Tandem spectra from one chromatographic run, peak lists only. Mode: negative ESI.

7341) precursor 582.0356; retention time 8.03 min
1. (158.9271 29)
2. (256.9913 25)
3. (324.0341 36)
4. (325.0340 35)
5. (326.0304 36)
6. (402.9915 33)
7. (403.9907 47)
8. (404.9996 80)
9. (405.9956 100)
10. (582.0304 93)

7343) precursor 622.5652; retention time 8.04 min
1. (78.9605 34)
2. (111.0211 100)
3. (134.0485 50)
4. (272.9593 16)
5. (287.0089 19)
6. (305.0125 31)
7. (384.9781 24)
8. (424.9664 45)
9. (611.0382 49)
10. (622.5681 16)

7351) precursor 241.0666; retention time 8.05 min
1. (78.9616 100)
2. (96.9747 51)
3. (110.0224 10)
4. (110.0298 10)
5. (111.0254 20)

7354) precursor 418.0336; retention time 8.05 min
1. (96.9594 19)
2. (110.0253 100)
3. (111.0121 6)
4. (128.0377 20)
5. (172.0623 8)
6. (187.0734 4)
7. (196.0618 9)
8. (216.0507 5)
9. (240.0500 42)
10. (302.0453 4)

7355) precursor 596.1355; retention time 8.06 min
1. (110.0253 34)
2. (128.0361 63)
3. (169.0619 19)
4. (240.0500 77)
5. (272.0962 19)
6. (304.0535 29)
7. (401.1204 36)
8. (415.1058 19)
9. (433.1008 100)
10. (467.0846 39)

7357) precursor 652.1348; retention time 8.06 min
1. (175.0296 2)
2. (295.0652 3)
3. (328.0503 8)
4. (396.1100 23)
5. (572.1432 100)
6. (573.1486 4)
7. (649.1045 1)

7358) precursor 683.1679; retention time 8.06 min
1. (306.0685 9)
2. (328.0426 9)
3. (344.1129 15)
4. (376.0888 15)
5. (378.0944 30)
6. (396.1072 24)
7. (410.0626 11)
8. (572.1398 70)
9. (652.0936 11)
10. (683.1590 100)

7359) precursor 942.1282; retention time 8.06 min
1. (378.0916 1)
2. (408.0108 2)
3. (426.0182 1)
4. (572.1533 1)
5. (683.1627 2)
6. (844.1729 2)
7. (924.0532 1)
8. (924.1344 5)
9. (939.1539 1)
10. (942.1275 100)

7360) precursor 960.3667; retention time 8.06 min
1. (826.2567 7)
2. (844.1525 4)
3. (924.1088 4)
4. (942.1189 37)
5. (942.3302 4)
6. (942.3734 5)
7. (943.0895 4)
8. (943.1327 5)
9. (943.1672 4)
10. (960.3724 100)

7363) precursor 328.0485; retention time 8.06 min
1. (43.0019 14)
2. (78.9604 9)
3. (110.0312 11)
4. (111.0077 100)
5. (128.0345 20)
6. (155.0013 31)
7. (172.0420 59)
8. (222.0587 28)
9. (266.0482 59)
10. (328.0477 58)

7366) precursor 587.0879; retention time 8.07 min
1. (78.9554 24)
2. (158.9235 48)
3. (176.9308 24)
4. (269.9611 24)
5. (302.0428 24)
6. (327.0483 88)
7. (328.0452 100)
8. (410.9907 82)
9. (488.9507 24)
10. (558.0641 24)

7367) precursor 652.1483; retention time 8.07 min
1. (131.0331 2)
2. (175.0221 6)
3. (193.0357 1)
4. (295.0652 5)
5. (328.0503 4)
6. (396.1156 24)
7. (512.1210 1)
8. (570.3464 1)
9. (572.1432 100)
10. (573.1418 5)

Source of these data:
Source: Homo sapiens
Mass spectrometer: ABI Sciex 6600 TripleTOF
Genotype: wild type
Strain: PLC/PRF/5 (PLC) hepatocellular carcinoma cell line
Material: Cultured cells
Sample: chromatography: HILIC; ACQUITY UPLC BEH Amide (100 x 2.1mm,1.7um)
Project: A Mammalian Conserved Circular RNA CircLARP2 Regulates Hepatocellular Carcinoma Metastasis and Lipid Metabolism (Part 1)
